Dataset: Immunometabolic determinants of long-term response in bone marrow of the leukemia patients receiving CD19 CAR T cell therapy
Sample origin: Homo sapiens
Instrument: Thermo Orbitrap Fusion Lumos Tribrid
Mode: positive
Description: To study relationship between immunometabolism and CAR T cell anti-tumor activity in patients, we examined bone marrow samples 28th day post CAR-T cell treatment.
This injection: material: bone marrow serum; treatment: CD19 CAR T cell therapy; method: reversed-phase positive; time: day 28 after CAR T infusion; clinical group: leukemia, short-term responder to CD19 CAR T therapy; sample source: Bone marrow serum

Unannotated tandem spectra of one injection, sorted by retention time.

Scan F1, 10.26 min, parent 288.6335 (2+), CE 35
67.0540 22.50; 79.0539 7.57; 81.0695 22.72; 86.0961 53.12; 93.0696 7.85; 95.0852 20.18; 102.0910 8.44; 104.1066 49.83; 109.1009 8.26; 124.9995 35.84; 130.9998 9.10; 140.9842 9.28; 141.9821 6.58; 142.9998 11.72; 157.0153 10.55; 178.2917 10.33; 181.0257 17.27; 184.0730 100.00; 240.0991 86.52; 252.1132 8.25; 256.0238 11.00; 256.0939 7.87; 258.0031 7.20; 259.0009 16.98; 280.1263 13.73; 314.0292 9.66; 315.0274 11.09; 338.1647 22.52

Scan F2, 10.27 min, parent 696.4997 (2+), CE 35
101.0593 38.26; 101.0958 19.96; 103.0749 71.78; 115.1113 12.34; 117.0906 12.27; 129.0905 25.00; 131.1062 25.07; 133.0854 100.00; 143.1060 10.46; 145.1218 41.16; 147.1011 63.13; 159.1374 88.04; 161.1168 12.34; 173.1530 14.00; 175.1324 10.73; 177.1118 26.37; 178.2883 61.67; 184.0727 15.49; 189.1478 14.44; 191.1273 43.46; 203.1637 32.79; 205.1430 28.25; 217.1794 19.58; 233.1737 10.44; 235.1538 13.90; 249.1693 13.55; 263.7003 13.02; 696.4976 92.14

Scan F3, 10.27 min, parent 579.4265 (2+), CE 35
86.0960 10.45; 87.0437 14.10; 87.0801 11.32; 89.0593 100.00; 101.0593 23.97; 101.0956 28.53; 103.0749 43.47; 104.1066 34.67; 131.1061 23.76; 133.0854 30.08; 145.1218 58.02; 147.1010 33.31; 149.5959 9.48; 149.6049 17.32; 149.6149 22.51; 149.6250 14.76; 159.1374 65.90; 161.1167 19.32; 184.0730 15.67; 189.1479 15.49; 191.1271 26.14; 203.1636 51.44; 205.1429 30.05; 217.1792 9.19; 263.7004 10.63; 523.2372 16.73; 570.9123 9.95; 579.4263 12.18

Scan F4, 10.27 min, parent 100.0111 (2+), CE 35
41.0384 6.28; 42.0337 22.26; 43.0177 67.65; 44.0130 14.18; 44.0493 23.03; 50.7495 6.40; 53.7759 5.93; 55.0177 10.14; 55.0540 100.00; 56.0493 17.21; 57.0446 6.47; 57.0571 6.92; 58.0286 11.14; 58.0649 16.87; 66.6399 6.12; 70.0648 8.76; 72.0442 14.33; 72.0805 39.96; 77.0414 16.51; 79.0207 7.36; 81.0695 9.05; 82.0648 8.19; 83.0124 6.13; 83.0853 17.16; 83.8332 6.32; 124.9272 6.49; 171.4355 6.47; 178.2907 53.67

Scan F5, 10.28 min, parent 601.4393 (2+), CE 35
87.0437 17.90; 89.0594 100.00; 101.0594 24.94; 101.0958 22.18; 103.0750 64.45; 104.1066 19.91; 115.1114 20.76; 129.0907 12.46; 131.1063 23.69; 133.0854 57.86; 145.1217 25.32; 147.1011 41.67; 159.1375 96.73; 161.1166 17.74; 173.1529 19.23; 177.1115 15.53; 178.2815 12.95; 178.2913 46.39; 184.0727 11.27; 189.1482 10.62; 191.1272 29.15; 203.1638 22.90; 205.1427 27.95; 217.1796 17.58; 219.1584 11.04; 263.7013 10.76; 592.9276 14.88; 601.4382 15.78

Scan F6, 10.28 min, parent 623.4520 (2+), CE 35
86.0960 6.91; 87.0439 5.58; 89.0593 29.49; 101.0592 6.50; 103.0749 15.49; 104.1065 32.71; 115.1112 6.81; 117.0905 4.55; 133.0853 21.48; 147.1010 11.24; 159.1375 17.57; 161.1167 4.23; 173.1533 8.94; 177.1116 8.30; 178.2825 6.18; 178.2919 17.30; 184.0729 8.64; 191.1270 8.33; 205.1429 6.51; 217.1795 4.03; 338.1641 13.68; 394.1925 4.05; 518.1845 3.86; 521.2300 24.32; 522.2339 4.87; 577.2573 100.00; 578.2570 25.83; 623.4513 9.74

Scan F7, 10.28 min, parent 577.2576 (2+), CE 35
86.0962 7.81; 104.1068 21.37; 178.2902 2.84; 184.0732 5.58; 190.0035 1.86; 237.9711 2.26; 238.4699 2.34; 240.0553 1.70; 255.9539 2.69; 256.9787 2.90; 257.4777 3.62; 259.0011 4.73; 265.9842 1.67; 267.5078 1.61; 268.0068 2.26; 338.1649 15.81; 379.0884 3.64; 379.5876 6.60; 380.0878 3.06; 394.1911 1.55; 457.7124 1.76; 518.1841 3.17; 521.2304 22.96; 525.7073 2.16; 547.2217 2.34; 547.7209 4.26; 548.2213 2.53; 577.2574 100.00

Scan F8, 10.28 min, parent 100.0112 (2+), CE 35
42.0337 11.76; 43.0177 60.50; 44.0130 2.55; 44.0493 2.69; 55.0178 1.97; 55.0540 15.78; 56.0493 1.95; 57.0697 1.05; 58.0286 2.05; 58.0649 2.11; 59.0601 37.08; 60.0442 100.00; 72.0441 1.77; 72.0804 6.44; 72.5448 1.13; 77.0413 1.60; 83.0853 1.57; 93.0365 1.13; 111.8849 1.11; 163.7828 1.26; 175.9509 1.02; 178.2827 1.50; 178.2898 2.82

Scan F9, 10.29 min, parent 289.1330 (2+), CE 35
67.0539 25.51; 69.0696 9.32; 81.0695 33.86; 86.0961 67.09; 95.0852 26.05; 102.0909 8.86; 104.1066 54.98; 124.9994 46.02; 141.9820 13.29; 167.0221 11.18; 175.9877 7.82; 178.2890 38.57; 181.0257 18.36; 184.0729 97.31; 185.0767 7.65; 190.0027 7.93; 217.9383 9.84; 240.0991 100.00; 241.1023 11.10; 255.9534 8.32; 258.0189 7.77; 259.0008 33.74; 277.0112 13.02; 280.1260 12.61; 289.1315 13.07; 315.0277 9.83; 338.1644 24.06; 339.1670 9.32

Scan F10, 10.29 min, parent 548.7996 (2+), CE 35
86.0963 23.11; 89.0596 1.85; 104.1068 100.00; 105.1102 4.06; 124.9996 5.02; 163.0154 2.24; 184.0732 84.96; 185.0766 3.64; 240.0996 2.53; 255.9541 2.17; 259.0013 2.40; 314.0296 3.22; 337.2733 2.10; 338.1648 8.94; 443.2549 2.05; 502.3283 30.18; 503.3316 6.84; 517.1852 2.63; 518.1853 2.01; 520.3387 58.50; 521.2302 14.18; 521.3419 14.67; 522.2328 3.20; 539.7926 3.01; 548.7991 27.78; 576.2582 17.22; 577.2570 40.89; 578.2567 14.36

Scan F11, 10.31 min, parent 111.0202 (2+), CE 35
42.0337 45.12; 58.9324 5.10; 75.9352 16.33; 79.4975 3.38; 85.9433 2.80; 88.5030 90.58; 91.0054 3.49; 93.9457 4.67; 97.0092 1.21; 97.5082 41.11; 100.0109 96.83; 100.5126 2.38; 102.9460 1.97; 103.9538 1.46; 109.0163 2.63; 115.9639 2.24; 116.9617 100.00; 117.9694 2.56; 132.0327 1.06; 134.9723 57.42; 140.9856 1.39; 152.9831 2.68; 157.9883 32.25; 178.2886 4.23

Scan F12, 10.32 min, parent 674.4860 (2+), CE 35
101.0592 27.78; 101.0957 19.09; 103.0749 64.89; 104.1067 16.99; 115.0749 15.84; 115.1113 14.71; 117.0907 10.18; 129.0906 18.62; 131.1060 22.97; 133.0853 100.00; 145.1217 27.10; 147.1011 48.19; 159.1374 90.43; 161.1169 18.41; 177.1116 21.06; 178.2895 84.77; 184.0729 79.25; 189.1480 10.29; 191.1272 28.59; 203.1639 28.20; 205.1428 27.73; 213.4877 9.81; 217.1799 13.57; 245.5638 9.38; 342.5018 11.70; 358.0783 9.25; 674.4849 51.71; 811.3649 9.89

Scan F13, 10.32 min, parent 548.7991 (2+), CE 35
86.0961 22.20; 87.0996 2.46; 89.0594 5.19; 103.0750 2.23; 104.1067 100.00; 105.1100 8.37; 124.9995 6.48; 163.0151 2.07; 178.2915 8.33; 184.0730 84.18; 185.0765 7.93; 240.0995 2.19; 338.1649 4.72; 339.1671 4.48; 502.3282 21.46; 503.3321 14.14; 504.3339 2.99; 520.3390 36.45; 521.2299 7.40; 521.3424 23.90; 522.2321 7.36; 522.3461 6.87; 550.3068 12.65; 576.2597 2.13; 577.2582 16.83; 578.2576 31.98; 579.2591 10.08; 580.2547 3.27

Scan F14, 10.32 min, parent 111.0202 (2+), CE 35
42.0337 32.52; 58.9324 4.31; 67.9895 1.14; 75.9352 16.63; 79.4975 2.87; 85.9433 2.48; 88.5030 100.00; 89.0016 1.41; 89.0046 4.25; 93.9457 2.73; 97.5083 21.58; 98.0099 1.27; 100.0110 50.34; 100.5126 3.45; 102.9460 2.10; 109.0162 1.01; 116.9617 82.13; 117.9650 1.91; 117.9696 1.52; 134.9723 20.65; 157.9883 8.94

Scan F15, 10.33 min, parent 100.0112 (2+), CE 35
42.0337 17.33; 43.0177 58.06; 44.0129 2.90; 44.0494 2.71; 55.0177 1.31; 55.0540 14.70; 56.0493 2.72; 57.0571 1.60; 58.0285 3.31; 58.0650 2.41; 59.0308 1.30; 59.0602 41.53; 60.0442 100.00; 70.0649 1.58; 72.0442 1.58; 72.0805 7.11; 83.0853 2.40; 149.5559 1.20; 149.5733 1.27; 149.5827 1.72; 149.5918 2.21; 149.6011 5.03; 149.6113 8.48; 149.6216 6.59; 149.6314 3.55; 149.6402 2.08; 149.6675 1.60; 178.2841 1.43

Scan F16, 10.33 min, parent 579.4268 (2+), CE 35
86.0962 13.29; 87.0802 15.27; 89.0594 82.56; 101.0593 23.83; 101.0958 16.53; 103.0749 75.02; 104.1066 50.84; 115.1114 20.42; 131.1064 15.99; 133.0854 58.51; 145.1219 28.86; 147.1011 46.86; 159.1375 100.00; 161.1168 17.45; 173.1533 24.10; 177.1119 13.55; 178.2876 62.82; 184.0730 23.70; 191.1273 28.69; 203.1639 13.81; 205.1428 24.18; 217.1793 14.59; 219.1596 14.67; 379.5871 16.52; 550.2355 13.62; 570.9096 12.67; 571.4142 13.92; 579.4254 20.48

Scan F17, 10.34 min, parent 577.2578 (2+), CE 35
86.0962 7.84; 104.1067 18.30; 147.0801 1.72; 171.9925 1.37; 178.2872 4.14; 184.0730 4.72; 190.0032 1.79; 238.4698 1.40; 240.0553 1.51; 255.9537 3.08; 256.9794 1.49; 257.4775 3.07; 259.0012 5.16; 265.9837 1.45; 267.5074 1.64; 338.1648 14.61; 379.0880 1.95; 379.1911 1.46; 379.5876 5.79; 380.0874 1.35; 394.1917 2.26; 518.1842 2.97; 521.2304 21.79; 536.2281 2.52; 547.2230 1.58; 547.7214 3.05; 548.2203 2.19; 577.2574 100.00

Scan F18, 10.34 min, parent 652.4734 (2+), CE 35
89.0593 100.00; 101.0593 28.78; 101.0957 15.95; 103.0749 56.93; 104.1067 16.82; 129.0908 10.91; 131.1062 22.36; 133.0854 77.54; 145.1218 43.41; 147.1011 50.05; 149.5971 25.46; 149.6067 46.26; 149.6169 52.64; 149.6268 32.59; 149.6369 13.49; 149.6450 13.78; 159.1374 84.33; 161.1169 14.09; 163.0397 14.10; 177.1119 20.61; 178.2883 15.55; 191.1274 39.84; 203.1635 32.76; 205.1429 26.64; 206.0321 14.17; 207.0295 14.34; 644.4610 10.86; 652.4722 47.73

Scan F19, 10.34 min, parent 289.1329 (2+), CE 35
67.0540 25.51; 79.0540 7.22; 81.0696 19.46; 86.0961 61.82; 93.0696 7.98; 95.0852 16.10; 102.0910 6.77; 104.1067 47.05; 109.1009 6.90; 124.9996 40.45; 141.9821 7.51; 142.9999 7.04; 167.0225 8.79; 178.2887 28.71; 178.5305 6.33; 181.0258 14.94; 184.0732 100.00; 190.0034 10.86; 217.9382 10.35; 240.0996 89.89; 256.0944 7.46; 259.0012 14.76; 277.0121 13.53; 280.1270 11.86; 289.1321 15.04; 300.0276 10.23; 315.0282 12.35; 338.1656 25.34

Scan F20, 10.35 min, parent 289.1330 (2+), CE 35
67.0539 33.28; 69.0696 13.42; 81.0695 37.96; 86.0961 63.96; 93.0694 14.81; 95.0852 23.58; 104.1065 47.49; 107.0852 9.66; 121.1008 13.34; 124.9994 53.32; 141.9821 10.11; 167.0222 12.74; 169.0853 28.98; 175.9873 10.75; 181.0256 20.51; 184.0729 100.00; 185.0763 11.85; 190.0028 13.02; 217.9383 10.19; 227.1277 9.56; 240.0991 93.70; 241.1027 14.22; 255.9536 11.45; 259.0007 31.67; 280.1259 12.55; 289.1317 15.72; 315.0269 14.26; 338.1646 29.61

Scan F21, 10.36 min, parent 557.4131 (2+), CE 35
87.0439 15.08; 87.0802 17.85; 89.0594 100.00; 101.0594 25.00; 101.0958 20.89; 103.0751 77.20; 104.1067 41.94; 115.1115 17.05; 131.1064 18.42; 133.0857 35.16; 145.1221 29.30; 147.1013 36.16; 149.5982 11.28; 149.6079 18.99; 149.6184 18.75; 159.1378 83.74; 161.1169 14.62; 173.1536 11.33; 191.1277 14.38; 203.1639 20.30; 205.1433 17.86; 217.1799 14.98; 395.6021 13.27; 526.2178 20.86; 526.7172 56.15; 527.2174 37.21; 527.7182 11.62; 548.9018 15.03

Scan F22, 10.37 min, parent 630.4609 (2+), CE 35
87.0437 21.13; 89.0594 100.00; 101.0593 27.88; 101.0957 14.87; 103.0749 55.81; 115.1114 9.80; 117.0907 10.74; 131.1061 16.44; 133.0854 48.61; 145.1219 33.18; 147.1010 39.53; 159.1374 66.41; 161.1169 9.82; 177.1116 11.87; 178.2839 37.01; 178.2937 23.34; 189.1484 14.12; 191.1272 20.09; 203.1636 45.19; 205.1431 28.83; 217.1795 11.24; 263.6998 13.15; 292.7227 9.59; 526.3909 9.03; 621.9422 12.11; 630.4572 26.78; 724.0240 8.91; 1115.1821 9.58

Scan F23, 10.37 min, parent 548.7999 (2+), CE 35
86.0963 23.78; 89.0596 10.76; 101.0596 3.67; 103.0753 4.35; 104.1068 100.00; 105.1102 3.80; 124.9996 5.04; 133.0857 3.49; 147.1014 3.34; 149.0959 2.84; 159.1377 3.66; 184.0732 81.69; 185.0766 3.73; 240.0994 2.78; 282.0023 2.69; 314.0296 3.09; 338.1649 10.14; 502.3285 29.52; 503.3318 6.79; 520.3388 52.88; 521.2305 12.57; 521.3422 11.52; 522.2328 2.80; 530.2345 3.79; 548.7995 25.68; 576.2583 15.06; 577.2568 35.11; 578.2576 10.17

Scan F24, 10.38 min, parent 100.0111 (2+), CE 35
42.0337 12.40; 43.0177 60.58; 44.0129 15.21; 44.0210 5.37; 44.0493 21.74; 50.8799 5.16; 55.0177 7.40; 55.0540 100.00; 56.0493 10.12; 57.0446 12.30; 57.0570 8.23; 57.0695 6.35; 58.0285 13.20; 58.0649 14.76; 62.0244 5.10; 68.9945 5.82; 69.0333 6.51; 70.0651 10.19; 72.0441 13.71; 72.0805 47.31; 77.0414 16.70; 81.1664 5.38; 83.0853 11.42; 106.4490 5.14; 108.0599 5.07; 122.9800 5.15; 148.6864 5.69; 178.2870 8.64

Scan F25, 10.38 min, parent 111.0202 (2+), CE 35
42.0337 34.67; 58.9324 4.95; 75.9351 16.03; 79.4975 3.42; 85.9432 2.67; 88.5029 100.00; 91.0053 1.31; 93.9456 3.23; 97.0093 1.33; 97.5081 27.32; 98.9511 1.29; 100.0108 54.25; 102.9459 1.62; 115.9637 1.93; 116.9615 82.28; 117.9692 1.11; 134.9721 20.52; 157.9880 8.90

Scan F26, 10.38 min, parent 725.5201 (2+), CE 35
101.0593 37.52; 101.0956 13.77; 103.0749 62.84; 104.1065 20.10; 115.1114 8.92; 117.0904 21.46; 129.0904 12.93; 131.1062 20.80; 133.0854 100.00; 145.1217 39.01; 147.1010 59.96; 159.1374 82.76; 161.1166 9.19; 177.1116 29.52; 178.2873 10.76; 184.0729 36.35; 189.1479 20.17; 191.1271 33.86; 203.1632 26.39; 205.1430 35.06; 213.2030 8.87; 235.1528 11.16; 249.1691 9.20; 263.6996 9.87; 344.9302 9.27; 666.1164 9.35; 667.1073 10.19; 725.5197 62.16

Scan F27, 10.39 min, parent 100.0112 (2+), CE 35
42.0336 14.09; 43.0177 56.98; 44.0130 2.59; 44.0211 2.36; 44.0494 2.34; 50.7258 1.35; 55.0177 2.22; 55.0540 24.51; 56.0493 2.46; 58.0286 2.19; 58.0650 2.58; 59.0310 2.10; 59.0601 53.12; 60.0441 100.00; 61.0102 2.21; 70.0648 2.24; 72.0441 2.93; 72.0805 12.27; 77.0415 2.61; 79.0206 1.93; 82.0647 1.38; 83.0125 1.72; 83.0853 1.53; 84.9526 1.41; 90.8048 1.49; 136.1526 1.28; 141.2503 1.36; 178.2885 13.21

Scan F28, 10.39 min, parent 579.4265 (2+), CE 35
86.0960 32.96; 89.0593 88.20; 101.0593 36.69; 103.0749 61.76; 104.1065 100.00; 115.1114 30.31; 133.0854 65.92; 145.1217 19.13; 147.1012 48.35; 159.1373 54.21; 173.1529 45.15; 178.2827 43.28; 178.2923 94.14; 184.0726 37.85; 191.1272 22.93; 205.1427 22.83; 235.1533 20.60; 238.4698 27.17; 256.9764 19.26; 257.4767 28.23; 268.0062 27.88; 379.5867 43.09; 523.2334 22.29; 527.7219 18.64; 538.2702 21.16; 549.7363 34.58; 550.2341 18.28; 579.4245 28.29

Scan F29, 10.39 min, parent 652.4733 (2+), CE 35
89.0593 100.00; 101.0593 21.53; 101.0957 12.45; 103.0749 43.95; 115.1113 15.12; 117.0903 12.47; 131.1060 10.89; 133.0853 63.33; 145.1219 21.31; 147.1011 37.28; 159.1374 46.95; 161.1170 9.36; 173.1532 19.85; 177.1113 21.04; 178.2895 12.32; 184.0729 8.71; 189.1486 9.83; 191.1271 26.37; 203.1638 9.88; 205.1428 16.92; 217.1789 8.51; 219.1592 8.71; 235.1541 8.84; 292.7225 8.68; 644.4627 11.68; 648.7141 9.19; 652.4727 27.83; 1199.1199 9.30

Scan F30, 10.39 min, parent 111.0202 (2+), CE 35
42.0337 32.76; 58.9324 4.19; 75.9351 16.35; 79.4975 2.42; 85.9433 3.23; 88.5030 100.00; 89.0014 1.09; 89.0046 3.81; 91.0055 1.56; 93.9457 3.33; 97.0093 1.09; 97.5082 22.18; 98.9512 1.07; 100.0109 48.10; 100.5126 2.84; 102.9460 1.88; 115.9638 1.69; 116.9617 86.38; 117.9650 1.57; 117.9696 1.07; 134.9723 20.23; 157.9883 8.36; 178.2892 2.92

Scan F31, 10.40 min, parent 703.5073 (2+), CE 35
101.0593 22.25; 101.0956 14.51; 103.0749 35.13; 104.1067 6.95; 115.0750 6.99; 117.0905 9.26; 129.0906 8.05; 131.1061 21.07; 133.0854 61.08; 145.1218 33.37; 147.1011 33.76; 149.5952 12.88; 149.6049 19.97; 149.6154 27.29; 149.6254 17.64; 159.1374 49.71; 161.1168 10.63; 177.1117 13.44; 178.2866 8.07; 184.0728 100.00; 185.0760 9.69; 189.1480 11.60; 191.1272 22.81; 203.1636 21.73; 205.1428 13.05; 217.1788 8.97; 249.1690 7.04; 703.5045 43.04

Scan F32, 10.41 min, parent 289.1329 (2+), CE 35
67.0539 23.73; 69.0696 9.84; 81.0695 28.47; 86.0961 59.91; 93.0696 9.43; 95.0851 22.92; 102.0909 10.54; 104.1066 52.93; 109.1008 7.90; 124.9994 38.09; 143.0000 8.29; 149.5947 12.79; 149.6041 22.11; 149.6146 29.88; 149.6247 19.58; 149.6342 10.78; 167.0222 12.37; 175.9875 7.97; 181.0255 15.19; 184.0728 100.00; 240.0990 99.37; 256.0238 8.89; 259.0009 20.57; 277.0115 8.24; 280.1275 9.78; 289.1315 15.45; 315.0276 11.76; 338.1643 21.77

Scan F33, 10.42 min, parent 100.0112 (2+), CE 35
42.0336 20.94; 43.0177 69.04; 44.0129 3.99; 44.0210 1.73; 44.0492 4.86; 47.7022 1.23; 49.1403 1.27; 55.0540 26.27; 56.0492 2.97; 58.0286 2.71; 58.0648 3.66; 58.8231 1.25; 59.0310 1.91; 59.0601 73.73; 60.0441 100.00; 65.6618 1.47; 70.0649 1.47; 72.0441 2.64; 72.0805 12.22; 73.0804 1.22; 77.0414 3.81; 82.0646 1.50; 83.0852 2.37; 88.1831 1.28; 110.1155 1.18; 167.0065 1.26; 178.2838 10.66; 178.2941 6.71

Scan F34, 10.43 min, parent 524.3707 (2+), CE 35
81.7582 1.75; 83.0857 1.63; 83.7284 1.72; 86.0962 6.93; 87.0997 3.68; 88.6189 1.74; 89.0595 1.65; 104.1068 50.93; 105.1101 16.53; 112.8402 1.77; 124.9997 2.49; 178.2840 10.17; 178.2941 5.97; 184.0732 57.86; 185.0766 21.30; 186.0776 16.06; 194.8536 1.63; 340.1833 1.89; 472.6540 1.56; 508.3653 14.14; 526.0430 1.55; 526.3301 3.27; 526.3760 100.00; 526.4227 3.18; 570.4610 2.31; 617.2403 1.57; 718.7609 1.79; 975.4495 1.94

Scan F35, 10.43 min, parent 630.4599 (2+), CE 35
87.0436 19.48; 87.0801 11.21; 89.0593 100.00; 101.0593 29.25; 101.0956 15.91; 103.0749 74.51; 104.1065 11.42; 115.0749 10.12; 115.1112 19.27; 117.0906 13.11; 129.0904 11.98; 131.1062 15.36; 133.0854 65.09; 145.1216 25.61; 147.1011 48.34; 159.1374 76.76; 161.1166 14.21; 173.1531 24.50; 177.1116 11.19; 178.2874 32.84; 191.1271 31.96; 203.1633 15.59; 205.1428 24.62; 217.1793 16.08; 270.7084 14.89; 321.7432 9.65; 584.2875 15.99; 630.4593 32.74

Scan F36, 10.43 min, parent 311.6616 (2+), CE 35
71.0853 21.14; 81.0696 32.30; 95.0854 48.93; 97.0648 22.88; 104.1068 43.21; 105.0696 19.86; 109.1010 37.18; 121.1009 26.46; 123.0803 46.80; 137.0957 16.20; 149.5790 22.55; 149.5878 21.69; 149.5968 49.51; 149.6064 78.22; 149.6168 91.11; 149.6271 61.96; 149.6362 38.96; 149.6451 21.73; 178.2856 17.93; 184.0734 48.12; 201.0461 27.42; 219.0568 100.00; 237.1106 23.75; 240.0998 69.38; 259.0013 32.62; 314.0310 18.68; 315.0291 45.95; 316.0265 17.58

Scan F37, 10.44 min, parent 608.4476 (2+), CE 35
87.0437 16.38; 87.0801 10.12; 89.0593 100.00; 101.0593 29.20; 101.0956 22.78; 103.0749 67.58; 104.1065 9.97; 115.1112 15.14; 117.0906 13.39; 131.1061 21.41; 133.0854 53.12; 145.1217 35.06; 147.1011 47.14; 159.1374 99.22; 161.1167 13.89; 177.1115 17.98; 178.2902 44.58; 184.0729 10.09; 189.1484 11.69; 191.1272 29.86; 203.1635 34.77; 205.1428 29.35; 217.1794 15.86; 249.1694 9.91; 270.7079 8.92; 567.3018 11.23; 608.4449 23.97; 822.5770 11.65

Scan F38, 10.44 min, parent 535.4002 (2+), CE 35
83.0853 14.32; 87.0438 14.49; 87.0802 18.96; 89.0595 100.00; 101.0595 39.97; 101.0959 25.98; 103.0751 91.99; 104.1067 14.31; 115.1115 27.98; 117.0907 15.06; 133.0857 28.15; 145.1221 19.79; 147.1014 39.50; 149.6039 14.76; 149.6143 22.41; 149.6243 15.48; 159.1378 89.06; 161.1170 18.63; 173.1536 26.88; 191.1278 18.59; 203.1642 13.99; 205.1434 24.50; 217.1800 21.13; 219.1591 13.89; 228.9409 14.92; 494.2183 44.80; 495.2170 64.36; 535.4000 20.45

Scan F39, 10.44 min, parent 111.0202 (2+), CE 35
42.0337 45.63; 58.9324 4.93; 67.9896 1.22; 70.4920 1.04; 75.9351 16.94; 76.9946 1.03; 79.4975 3.88; 85.9433 3.15; 88.5029 91.21; 91.0055 2.97; 93.9456 5.73; 97.5082 44.41; 100.0109 87.50; 100.5126 1.98; 102.9461 2.33; 103.9539 1.55; 109.0162 2.81; 115.9638 1.80; 116.9616 100.00; 117.9695 3.19; 134.9722 57.47; 140.9853 1.20; 152.9828 2.62; 157.9882 30.32; 175.9990 1.15; 178.2863 1.82

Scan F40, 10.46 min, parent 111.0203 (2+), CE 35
42.0337 33.03; 43.0370 1.02; 58.9324 4.23; 67.9895 1.06; 75.9351 15.88; 79.4975 3.20; 85.9433 3.41; 88.5029 100.00; 89.0046 5.25; 91.0055 1.35; 93.9456 2.65; 97.5082 26.66; 98.0099 1.32; 100.0109 49.49; 100.5126 3.29; 102.9459 1.77; 116.9616 85.45; 117.9650 1.75; 117.9696 1.21; 134.9722 21.96; 157.9882 9.01; 178.2833 1.61; 178.2932 1.89

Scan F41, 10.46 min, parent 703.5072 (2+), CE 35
101.0593 21.66; 103.0749 38.28; 104.1065 6.29; 115.0750 5.82; 115.1112 8.11; 117.0906 7.67; 129.0902 7.07; 131.1061 11.71; 133.0853 68.85; 143.1063 6.54; 145.1217 27.15; 147.1009 33.18; 159.1373 43.85; 161.1163 6.56; 173.1531 10.43; 177.1118 13.81; 178.2869 53.37; 184.0727 100.00; 185.0763 9.30; 191.1273 23.84; 203.1633 13.93; 205.1425 13.22; 217.1787 5.90; 235.1531 7.06; 249.1696 7.21; 251.1541 5.81; 579.2175 6.87; 703.5047 37.13

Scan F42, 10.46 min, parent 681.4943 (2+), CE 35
101.0593 29.88; 101.0957 19.81; 103.0749 55.52; 104.1066 19.68; 117.0904 14.39; 129.0903 14.32; 131.1062 22.72; 133.0854 100.00; 145.1217 43.21; 147.1010 42.41; 159.1373 68.60; 161.1168 13.49; 177.1115 27.88; 178.2856 67.87; 178.2951 10.35; 184.0727 43.85; 189.1482 11.22; 191.1272 33.74; 203.1634 33.76; 205.1427 24.11; 234.6797 9.87; 235.1535 14.15; 263.7002 11.19; 285.7134 10.19; 292.7211 8.18; 322.0677 8.66; 502.3286 12.35; 681.4921 46.85

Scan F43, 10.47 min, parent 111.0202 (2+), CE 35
42.0336 39.01; 58.9323 5.05; 67.9894 1.24; 75.9350 18.84; 79.4973 2.54; 85.9432 2.59; 88.5028 100.00; 89.0044 3.71; 91.0054 1.40; 93.9455 3.53; 97.5080 21.48; 100.0107 55.08; 100.5124 2.56; 102.9458 1.73; 109.0159 1.15; 115.9635 1.48; 116.9614 86.33; 117.9647 1.42; 117.9693 1.19; 134.9719 20.61; 157.9878 8.98; 178.2918 1.11

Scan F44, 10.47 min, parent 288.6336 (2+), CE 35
67.0540 32.62; 69.0696 11.30; 75.0257 10.80; 81.0695 31.91; 86.0961 47.58; 95.0852 22.96; 97.0645 11.83; 104.1066 52.78; 107.0852 11.54; 109.1007 14.61; 113.0593 19.15; 121.1007 9.73; 123.0800 13.31; 123.1163 11.21; 124.9995 27.64; 130.9998 10.43; 142.9998 11.46; 149.5907 9.88; 149.5997 24.68; 149.6097 39.11; 149.6201 35.47; 149.6299 19.56; 184.0729 100.00; 240.0990 80.32; 256.0235 10.83; 259.0007 19.53; 280.1261 11.68; 338.1648 20.07

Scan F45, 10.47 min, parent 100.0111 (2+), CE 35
40.3867 6.49; 41.0384 6.74; 42.0337 15.55; 43.0177 62.68; 44.0129 12.69; 44.0211 9.14; 44.0493 27.31; 45.9305 5.99; 48.6934 6.08; 55.0177 8.85; 55.0540 100.00; 56.0492 15.03; 57.0445 6.64; 57.0571 7.38; 57.0696 6.73; 58.0285 11.29; 58.0648 17.61; 61.0102 7.32; 70.0648 11.85; 72.0440 13.76; 72.0805 57.15; 75.0258 6.19; 77.0414 18.74; 81.0696 6.40; 82.0649 12.23; 83.0851 18.22; 109.0839 6.00; 178.2870 14.90

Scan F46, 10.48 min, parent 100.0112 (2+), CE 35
41.9091 1.04; 42.0336 13.95; 42.8661 1.10; 43.0177 57.81; 44.0129 2.49; 44.0209 1.48; 44.0493 3.83; 55.0177 1.54; 55.0540 21.97; 56.0492 2.24; 57.0571 1.34; 58.0285 2.57; 58.0649 3.16; 59.0309 1.33; 59.0601 49.54; 60.0441 100.00; 60.7072 1.08; 70.0647 1.03; 72.0441 1.67; 72.0805 11.31; 75.0256 1.28; 77.0415 1.82; 83.0852 1.28; 87.6627 1.13; 127.4535 1.03; 133.7894 1.17; 142.6925 1.09; 178.2871 2.45

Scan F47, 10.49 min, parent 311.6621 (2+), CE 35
67.0540 12.71; 69.0697 15.56; 71.0853 11.17; 81.0697 13.48; 86.0962 17.35; 95.0852 27.78; 97.0645 16.15; 104.1067 11.43; 105.0698 12.68; 107.0854 10.63; 109.1007 14.70; 111.0440 11.39; 111.0802 14.93; 123.0801 20.90; 162.3320 11.51; 167.0226 10.62; 178.2816 24.73; 178.2914 100.00; 184.0731 11.36; 201.0460 17.10; 219.0564 57.91; 223.7447 10.56; 237.1101 13.78; 240.0992 30.40; 253.1420 11.63; 254.5279 10.55; 259.0010 16.56; 380.2684 10.71

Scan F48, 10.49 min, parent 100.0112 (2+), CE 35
42.0337 15.61; 43.0177 63.43; 43.3462 1.24; 44.0129 3.53; 44.0493 6.27; 44.8804 1.29; 50.7258 1.35; 55.0176 3.30; 55.0540 26.71; 56.0493 2.40; 57.0571 2.31; 58.0286 1.79; 58.0649 2.71; 59.0601 57.47; 60.0441 100.00; 70.0648 2.05; 71.2635 1.26; 72.0440 2.23; 72.0804 11.36; 77.0415 3.28; 82.0649 1.33; 83.0852 2.68; 85.0883 1.40; 89.1972 1.30; 126.3699 1.50; 137.1538 1.41; 178.2883 3.32; 200.2379 1.25

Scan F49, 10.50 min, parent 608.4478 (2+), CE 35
87.0437 15.20; 89.0593 100.00; 101.0592 24.74; 101.0956 14.93; 103.0749 59.38; 104.1065 12.14; 115.1112 21.55; 117.0904 15.38; 133.0853 63.57; 145.1217 24.48; 147.1010 44.12; 149.5934 11.86; 149.6019 26.78; 149.6118 41.06; 149.6221 32.15; 149.6315 16.36; 159.1374 55.08; 161.1168 17.21; 173.1528 27.17; 177.1116 16.46; 184.0729 13.62; 191.1270 21.96; 203.1636 17.32; 205.1426 20.00; 217.1792 23.88; 249.1692 11.97; 567.3049 15.31; 608.4464 30.79

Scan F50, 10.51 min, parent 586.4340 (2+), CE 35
87.0437 13.18; 87.0801 10.60; 89.0593 86.52; 101.0592 26.93; 101.0956 20.70; 103.0749 74.12; 115.1113 18.26; 117.0905 13.26; 123.0800 13.67; 129.0903 9.14; 131.1062 14.12; 133.0854 49.07; 145.1217 26.51; 147.1011 45.17; 159.1374 100.00; 161.1165 20.76; 173.1531 21.97; 178.2900 42.85; 191.1273 23.02; 203.1636 27.78; 205.1429 29.86; 217.1791 22.62; 219.1584 8.83; 263.7006 11.22; 546.2742 9.02; 577.9206 9.80; 822.5739 10.08; 880.6176 10.05

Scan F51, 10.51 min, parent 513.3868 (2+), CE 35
87.0802 9.56; 89.0594 100.00; 95.0852 10.01; 97.0646 11.80; 101.0593 17.90; 101.0957 10.91; 103.0749 50.68; 115.0750 12.94; 115.1113 18.49; 117.0906 17.37; 123.0801 19.36; 133.0854 58.74; 134.0887 13.46; 147.1011 24.57; 159.1375 47.75; 161.1167 18.99; 173.1531 27.86; 177.1118 14.23; 178.2856 16.28; 184.0729 15.66; 189.1482 9.53; 203.1639 10.83; 205.1425 15.84; 217.1794 17.11; 327.2005 41.97; 328.2040 45.29; 449.7720 9.93; 450.0587 15.64
